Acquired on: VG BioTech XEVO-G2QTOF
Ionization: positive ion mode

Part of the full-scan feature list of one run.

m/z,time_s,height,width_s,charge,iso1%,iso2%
513.307,690,2.2e2,10,-,-,-
523.849,690,2.0e2,11,-,-,-
986.636,690,1.9e2,10,-,-,-
112.016,690,1.9e2,10,-,-,-
152.106,690,1.6e2,6,-,-,-
129.065,690,1.4e2,6,-,-,-
279.151,691,2.7e2,9,-,-,-
479.807,691,2.4e2,11,-,-,-
985.615,691,2.3e2,11,-,-,-
610.190,691,2.0e2,7,-,-,-
242.292,691,1.4e2,8,-,-,-
490.300,692,4.5e2,8,1,21,-
811.530,692,3.2e2,12,-,-,-
207.162,692,2.5e2,10,-,-,-
468.282,692,1.8e2,10,-,-,-
899.567,692,1.3e2,7,-,-,-
832.635,693,4.4e2,8,-,-,-
985.650,693,4.4e2,5,1,64,-
479.823,693,4.0e2,7,-,-,-
512.300,693,3.6e2,6,-,-,-
468.271,693,3.5e2,7,-,-,-
231.102,693,2.4e2,8,-,-,-
353.204,693,2.2e2,13,-,-,-
409.264,693,1.9e2,7,-,-,-
876.654,693,1.8e2,9,-,-,-
251.187,693,1.7e2,6,-,-,-
471.307,693,1.6e2,6,-,-,-
490.272,694,3.9e2,7,-,-,-
200.121,694,3.7e2,6,-,-,-
722.510,694,3.7e2,5,-,-,-
810.522,694,3.6e2,8,1,42,-
744.574,694,3.1e2,8,-,-,-
744.595,694,2.8e2,5,-,-,-
490.787,694,2.4e2,9,-,-,-
479.835,694,2.3e2,5,2,55,-
788.601,694,2.2e2,7,1,52,-
284.337,694,1.6e2,8,-,-,-
289.129,694,1.4e2,12,-,-,-
191.967,694,1.3e2,9,-,-,-
700.562,695,4.4e2,9,-,-,-
